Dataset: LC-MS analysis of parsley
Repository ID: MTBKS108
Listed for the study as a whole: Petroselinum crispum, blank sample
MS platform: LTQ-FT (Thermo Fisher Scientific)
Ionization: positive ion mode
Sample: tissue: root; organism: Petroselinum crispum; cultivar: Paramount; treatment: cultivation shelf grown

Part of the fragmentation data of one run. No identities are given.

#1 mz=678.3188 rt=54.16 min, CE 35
- 33-100%: 496.2959; 500.3632; 661.3776
- 8-33%: 318.2089; 327.3848; 343.1982; 367.3201; 412.4281; 456.4030; 483.3616; 497.3925; 501.3769; 634.4760; 660.4113; 662.3989
- 0-8%: 319.2487; 361.1436; 368.3237; 371.4020; 437.3478; 457.4337; 532.2996; 534.3122; 549.4261; 550.4070; 603.3297; 635.5258; 650.3879

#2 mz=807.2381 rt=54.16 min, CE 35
- 33-100%: 271.0444; 519.1485
- 8-33%: 559.2670
- 0-8%: 272.2335; 367.2081; 433.1195; 501.1446; 520.1217; 541.2903; 561.0919; 774.2067; 788.3470; 789.2111

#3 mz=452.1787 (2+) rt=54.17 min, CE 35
- 33-100%: 378.7044
- 8-33%: 308.1598; 371.7343; 387.6751; 414.8411; 434.3808; 436.2965; 443.7070; 467.3659; 596.2957
- 0-8%: 179.0282; 234.8331; 283.2412; 309.1717; 336.1960; 339.3606; 341.3046; 362.6597; 369.2597; 388.3596; 398.8347; 413.3281; 427.2834; 435.2618; 564.1956; 598.3441; 699.4329; 761.3932

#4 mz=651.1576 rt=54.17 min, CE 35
- 33-100%: 271.0779; 519.1365
- 8-33%: 272.0453; 520.1161
- 0-8%: 403.2787; 433.1213; 434.2802; 475.2458; 476.2164; 565.1193; 566.1708; 606.9824; 633.2486; 634.3718

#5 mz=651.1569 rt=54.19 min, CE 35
- 33-100%: 271.0616; 519.1348
- 0-8%: 403.2144; 433.0968; 475.1310; 501.2411; 565.1020; 632.6111

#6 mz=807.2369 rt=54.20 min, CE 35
- 33-100%: 271.1372; 519.2089
- 8-33%: 559.2626
- 0-8%: 272.0993; 313.1350; 367.1882; 433.2103; 520.3397; 541.3238; 645.5392; 770.3265; 788.2610; 789.3287

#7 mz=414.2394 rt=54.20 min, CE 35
- 33-100%: 396.2820
- 8-33%: 350.3058
- 0-8%: 305.1766; 323.2639; 325.2611; 326.3170; 333.2134; 335.3327; 352.4037; 368.2277; 378.2330

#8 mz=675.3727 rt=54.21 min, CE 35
- 33-100%: 519.4395; 658.4095
- 8-33%: 375.3429; 512.4560
- 0-8%: 246.1762; 373.2665; 374.7382; 390.7993; 391.4210; 470.5297; 475.3723; 483.4695; 484.4957; 485.4329; 487.4564; 502.4312; 503.4057; 511.3250; 529.5204; 531.5161; 547.4639; 631.6053; 641.4920; 659.3248

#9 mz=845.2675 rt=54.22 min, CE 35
- 33-100%: 343.0838; 519.2520; 683.3450; 800.3535; 826.8300; 827.5100
- 8-33%: 287.2218; 291.2024; 324.9713; 337.1246; 365.2542; 433.0818; 487.0719; 549.3347; 555.4152; 627.2598; 644.5258; 659.5117; 677.0567; 698.4949; 716.3944; 752.2745; 794.4054; 797.5558; 800.9697; 808.0351; 809.0078; 815.0843

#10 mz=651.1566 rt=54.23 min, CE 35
- 33-100%: 271.0710; 519.1767
- 0-8%: 403.2306; 433.1034; 475.1802; 501.2263; 565.0960; 632.4572; 633.2132

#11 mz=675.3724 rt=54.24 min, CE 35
- 33-100%: 519.5059; 658.4420
- 8-33%: 375.3497; 512.3922
- 0-8%: 246.2778; 373.3481; 374.3032; 391.4293; 401.2675; 474.1908; 483.4819; 484.5786; 485.4697; 487.5087; 495.4293; 502.5315; 503.4594; 529.4086; 531.4803; 547.4267; 631.3815; 641.4133

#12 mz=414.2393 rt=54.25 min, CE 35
- 33-100%: 396.2711
- 8-33%: 350.2654
- 0-8%: 241.0937; 323.3483; 325.2864; 333.1306; 351.3972; 352.3209; 368.3026; 378.2256

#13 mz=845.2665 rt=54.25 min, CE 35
- 33-100%: 271.0220; 343.1215; 549.0730; 715.2556; 716.1776; 808.3709; 814.4925; 826.3227
- 8-33%: 325.0587; 519.4104; 537.4899; 594.4346; 621.7548; 714.2559; 728.3530; 750.4335; 759.1329; 762.2194; 777.5637; 790.6806; 792.1013; 794.3464; 796.1381; 797.2674; 799.6999; 800.4130; 818.4108; 827.2302

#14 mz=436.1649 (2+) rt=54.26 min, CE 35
- 33-100%: 362.8297
- 8-33%: 308.1616; 371.8049; 398.7306
- 0-8%: 130.0925; 153.1406; 320.2467; 354.1090; 363.9123; 399.3612; 418.3275; 427.2176; 427.9594; 564.2474; 566.2820; 590.2659; 595.3531; 613.2391; 719.2913; 724.3247; 742.2124

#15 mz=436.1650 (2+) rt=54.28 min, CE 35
- 33-100%: 362.7053
- 8-33%: 308.2104; 371.6926; 398.6967
- 0-8%: 130.0414; 153.1139; 298.5759; 311.6489; 320.1205; 325.2667; 341.2633; 354.1411; 363.3272; 417.3391; 418.3832; 427.0755; 427.7916; 564.2470; 566.3930; 590.2281; 595.3542; 719.3322; 724.3586; 742.3887

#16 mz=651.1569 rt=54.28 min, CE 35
- 33-100%: 271.0913; 519.1686
- 0-8%: 403.1740; 433.1865; 475.2225; 501.2277; 565.1910; 633.3818

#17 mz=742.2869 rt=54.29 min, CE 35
- 33-100%: 724.3536
- 8-33%: 595.3299; 706.3502
- 0-8%: 417.2800; 435.4355; 546.3674; 577.3539; 613.3828; 631.3350; 649.3736; 688.4753; 707.4411; 725.2800

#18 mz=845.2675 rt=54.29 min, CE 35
- 33-100%: 271.2910; 301.3400; 519.3251; 649.4171; 697.7133; 797.2657; 815.1346; 826.0431; 826.9177
- 8-33%: 343.1040; 365.1297; 433.1410; 455.2286; 501.1721; 572.4299; 592.7314; 594.6193; 668.3469; 682.3322; 698.4982; 740.3519; 781.7128; 782.9576; 801.4749; 810.7203; 827.7595; 828.3803; 831.7623

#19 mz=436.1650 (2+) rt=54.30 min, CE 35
- 33-100%: 362.7726
- 8-33%: 308.0792; 371.8070; 398.7111
- 0-8%: 129.9384; 153.1251; 311.5268; 320.1165; 325.3156; 354.0940; 363.8470; 399.3845; 417.2400; 418.3254; 427.4936; 564.2945; 566.3266; 590.1788; 595.3171; 719.2302; 742.2861

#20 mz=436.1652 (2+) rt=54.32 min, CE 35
- 33-100%: 362.6793
- 8-33%: 308.1906; 371.7004; 398.6600
- 0-8%: 129.9888; 179.0216; 298.4031; 320.1223; 332.2279; 334.1953; 417.2807; 418.4317; 427.0018; 427.6933; 564.2249; 566.3463; 590.2762; 595.2719; 613.3406; 719.3259; 742.2205

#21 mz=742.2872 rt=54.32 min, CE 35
- 33-100%: 724.3444
- 8-33%: 595.3122; 706.3789
- 0-8%: 417.3013; 546.4411; 577.3845; 613.4020; 631.3333; 649.3942; 688.3478; 707.3208; 725.2897

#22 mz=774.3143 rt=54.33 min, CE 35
- 33-100%: 738.2525; 756.4155
- 8-33%: 609.4708; 627.4272; 720.3290; 755.7603
- 0-8%: 274.0943; 431.2686; 506.1914; 540.9879; 549.3290; 573.3429; 591.3420; 608.6896; 626.6912; 644.2287; 645.3546; 663.3654; 681.2900; 699.3432; 702.3487; 741.2789

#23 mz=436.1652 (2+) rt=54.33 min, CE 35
- 33-100%: 362.8120
- 8-33%: 308.1447; 371.8114; 398.7160
- 0-8%: 130.0226; 153.1261; 298.3957; 320.2237; 325.2990; 354.0143; 363.9091; 399.3884; 417.2527; 418.3445; 427.2375; 427.9688; 564.2981; 565.2986; 566.3063; 590.2297; 591.2831; 595.3618; 719.2457; 742.2563

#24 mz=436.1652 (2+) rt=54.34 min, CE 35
- 33-100%: 362.9025
- 8-33%: 308.1511; 363.7204; 371.9014; 398.9276
- 0-8%: 130.0496; 179.0882; 299.5396; 309.2368; 320.3114; 321.1968; 325.4019; 354.0934; 372.7262; 399.7939; 418.3093; 419.3559; 427.5413; 428.2865; 564.2807; 565.3319; 566.3149; 590.2217; 595.3205; 596.3085; 719.2720; 720.2431; 742.2392

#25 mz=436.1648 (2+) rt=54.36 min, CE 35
- 33-100%: 362.7056
- 8-33%: 308.1437; 371.6865; 398.6606
- 0-8%: 129.9515; 153.0955; 177.0627; 267.0811; 298.4864; 311.5092; 320.1469; 325.2622; 354.3100; 417.2867; 418.3691; 427.1209; 427.7667; 564.3504; 566.4483; 590.1474; 595.3066; 613.3863; 719.3453; 742.2354

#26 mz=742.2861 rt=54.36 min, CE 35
- 33-100%: 724.3338
- 8-33%: 595.3312; 706.3477
- 0-8%: 417.3401; 546.3984; 577.4367; 613.3702; 649.4221; 688.5159; 707.4006; 725.2834

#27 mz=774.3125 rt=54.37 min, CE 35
- 33-100%: 738.4575; 756.2291
- 8-33%: 609.2819; 627.4848
- 0-8%: 274.1287; 431.3778; 549.3381; 573.4572; 591.3140; 626.8412; 644.5023; 645.4417; 663.3163; 681.4372; 702.3105; 720.3615; 737.8360

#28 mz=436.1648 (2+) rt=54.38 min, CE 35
- 33-100%: 362.8950
- 8-33%: 308.1493; 363.7589; 371.8458; 372.7118; 398.9364
- 0-8%: 129.9409; 153.1286; 176.9941; 299.6252; 309.1248; 320.2053; 321.2526; 399.7468; 418.3228; 419.3196; 427.1449; 428.0132; 564.2502; 565.2758; 566.3211; 567.4328; 590.2111; 595.3322; 596.4209; 719.2184; 742.2161; 743.2601

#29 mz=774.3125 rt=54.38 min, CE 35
- 33-100%: 738.3000; 756.2835
- 8-33%: 609.3256; 627.2892; 739.4036; 757.2977
- 0-8%: 274.1157; 431.3853; 449.2658; 531.3743; 549.3417; 573.3475; 591.3026; 592.2921; 610.3956; 628.3420; 645.4370; 663.3898; 681.5331; 699.3386; 702.2824; 720.2718; 721.3234

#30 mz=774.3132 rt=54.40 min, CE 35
- 33-100%: 738.3908; 756.2900
- 8-33%: 609.4705; 627.4468; 755.5635
- 0-8%: 274.1829; 339.2887; 395.2551; 431.3247; 481.2922; 506.2438; 549.3640; 573.3870; 591.3434; 608.8497; 626.4903; 644.2244; 645.3454; 663.3609; 681.4970; 699.4648; 702.3292; 720.3368

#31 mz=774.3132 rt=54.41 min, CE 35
- 33-100%: 738.3039; 756.2342
- 8-33%: 609.3510; 627.2429; 739.3257; 757.3053
- 0-8%: 274.1517; 431.3110; 549.4638; 573.3816; 591.2663; 610.3965; 628.3229; 645.2552; 646.4590; 663.2521; 681.3588; 699.2733; 702.3460; 720.2962; 721.3777

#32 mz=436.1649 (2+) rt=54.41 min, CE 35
- 33-100%: 362.8954
- 8-33%: 308.1561; 363.7685; 371.8693; 398.7816
- 0-8%: 130.0518; 153.1022; 177.0678; 299.5970; 320.2911; 321.2496; 325.3929; 354.4307; 372.7680; 399.4602; 418.3329; 419.2586; 427.5002; 428.3553; 564.2454; 565.2803; 566.3248; 567.4166; 590.2143; 595.3629; 695.5349; 719.2469; 742.3190

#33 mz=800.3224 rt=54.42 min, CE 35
- 33-100%: 578.3287; 653.3076; 671.3555; 782.4266
- 8-33%: 550.2343; 561.3267; 596.3378; 636.3825; 707.4278; 725.2902
- 0-8%: 270.9880; 301.2333; 509.4153; 516.1512; 519.2278; 520.1718; 533.3049; 560.0629; 635.3309; 644.1277; 654.2934; 661.3743; 662.2402; 719.5800; 720.3415; 764.4400; 781.2772

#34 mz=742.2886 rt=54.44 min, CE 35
- 33-100%: 724.3100
- 8-33%: 595.4063; 706.3465
- 0-8%: 281.1798; 416.4479; 417.4056; 435.0576; 546.3679; 577.3166; 594.2936; 612.3712; 613.4172; 631.2767; 649.3387; 688.4607

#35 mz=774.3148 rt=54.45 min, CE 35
- 33-100%: 738.2978; 756.2621
- 8-33%: 609.3450; 627.3381; 739.3598; 757.4041
- 0-8%: 274.1844; 339.3065; 431.3680; 549.3676; 573.3219; 574.3387; 591.2873; 592.4391; 610.3507; 628.3723; 645.2728; 646.2392; 663.3065; 681.3948; 699.3924; 702.3754; 720.3110; 721.2252

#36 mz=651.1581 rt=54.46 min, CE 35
- 33-100%: 271.0959; 519.1647
- 8-33%: 272.1215; 520.1530
- 0-8%: 403.2092; 404.1855; 433.1326; 434.1895; 475.2545; 476.3322; 565.1543; 566.2023; 633.3282; 634.3423

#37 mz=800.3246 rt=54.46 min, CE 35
- 33-100%: 578.2658; 653.2681; 671.3611; 782.3965
- 8-33%: 550.4056; 561.4141; 636.3871; 707.2613
- 0-8%: 271.1151; 301.3353; 432.1877; 509.3431; 516.1713; 519.1643; 533.3518; 560.4789; 596.2567; 619.3959; 635.4389; 644.3069; 654.1328; 689.1063; 719.5554; 720.3342; 725.3438; 740.3683; 764.5172

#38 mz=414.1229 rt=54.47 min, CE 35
- 33-100%: 396.0988
- 8-33%: 207.0667; 208.0047; 241.0057; 368.0417; 378.1248
- 0-8%: 161.9755; 173.9674; 188.9420; 190.0367; 265.0633; 282.2272; 328.1591; 349.2443; 350.2784; 404.3900

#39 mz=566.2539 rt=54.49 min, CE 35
- 33-100%: 388.3080
- 0-8%: 271.1060; 272.2111; 370.3385; 433.1126; 491.3353; 509.4602; 548.3499

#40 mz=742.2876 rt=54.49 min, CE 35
- 33-100%: 724.2833
- 8-33%: 595.4589; 706.3166
- 0-8%: 281.1447; 416.1866; 417.2855; 435.2141; 449.2795; 546.3282; 577.3259; 594.5366; 612.2158; 613.3146; 631.2286; 649.4316; 666.4510

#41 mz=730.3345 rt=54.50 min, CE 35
- 33-100%: 712.3549
- 8-33%: 437.2021; 455.2214; 620.3504; 694.4019; 695.2849
- 0-8%: 215.1023; 257.1126; 277.2450; 309.1444; 344.1131; 419.1714; 473.3074; 551.4488; 619.3552; 637.3858; 655.4730; 677.4485; 713.1198

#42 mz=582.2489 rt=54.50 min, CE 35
- 33-100%: 435.2032; 564.2999
- 8-33%: 274.1348; 417.3039; 427.2863; 452.3995; 453.3255; 507.4603; 522.5054; 563.5499
- 0-8%: 179.0315; 273.2896; 295.0944; 350.1931; 389.2998; 399.4013; 409.2243; 428.2705; 472.1338; 489.3090; 506.8531; 519.3942; 536.4506; 537.5143; 545.3444; 546.3502; 547.3197; 565.1443

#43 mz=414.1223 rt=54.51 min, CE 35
- 33-100%: 396.0365
- 8-33%: 207.1164; 208.0024; 240.9951; 368.0589; 378.0572
- 0-8%: 161.9762; 173.9838; 189.1892; 190.0263; 265.0899; 282.2318; 328.1014; 340.9296; 350.1624; 404.3767; 405.1103

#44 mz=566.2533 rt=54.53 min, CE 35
- 33-100%: 388.3234
- 0-8%: 271.1816; 370.4180; 491.3610; 509.3546; 548.3719

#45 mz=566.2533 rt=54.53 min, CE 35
- 33-100%: 388.3170
- 8-33%: 389.2768
- 0-8%: 370.3251; 491.3008; 509.3569; 548.3631; 549.3964

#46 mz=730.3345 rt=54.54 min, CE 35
- 33-100%: 712.3592
- 8-33%: 437.3433; 455.2695; 694.5685; 695.4377
- 0-8%: 215.1784; 257.1735; 277.2253; 344.2000; 419.2028; 473.1855; 602.2825; 620.1739; 637.4389; 655.4782; 677.5394; 713.4001

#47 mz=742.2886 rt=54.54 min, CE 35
- 33-100%: 724.3502
- 8-33%: 595.4164; 612.3309; 706.4336; 723.4484
- 0-8%: 281.2155; 415.2070; 416.3809; 417.4062; 435.3780; 449.2776; 492.4296; 546.2285; 576.7022; 577.3942; 594.2779; 613.2686; 631.2100; 648.3864; 649.3529; 666.2620; 667.2845; 688.4183; 705.5860; 710.4438

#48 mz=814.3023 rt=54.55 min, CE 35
- 33-100%: 667.3137; 685.2967; 796.3583
- 8-33%: 610.2101
- 0-8%: 435.3797; 541.2849; 564.3004; 574.2744; 575.2209; 592.2938; 593.3209; 649.3938; 650.3630; 668.3929; 721.3028; 739.3564; 778.2176

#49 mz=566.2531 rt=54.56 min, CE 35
- 33-100%: 388.2740
- 0-8%: 370.3149; 491.3670; 509.3840; 548.2748

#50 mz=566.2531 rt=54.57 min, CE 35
- 33-100%: 388.3136
- 8-33%: 389.2872
- 0-8%: 370.3545; 491.3579; 509.3187; 548.3875; 549.3807

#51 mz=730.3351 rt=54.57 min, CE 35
- 33-100%: 712.3582
- 8-33%: 437.2567; 455.2366; 694.4010; 695.4077
- 0-8%: 215.1354; 231.1725; 257.1305; 277.1931; 344.3090; 419.3030; 438.2615; 473.1949; 619.4769; 620.4241; 637.3355; 655.4814; 677.3348; 713.3471
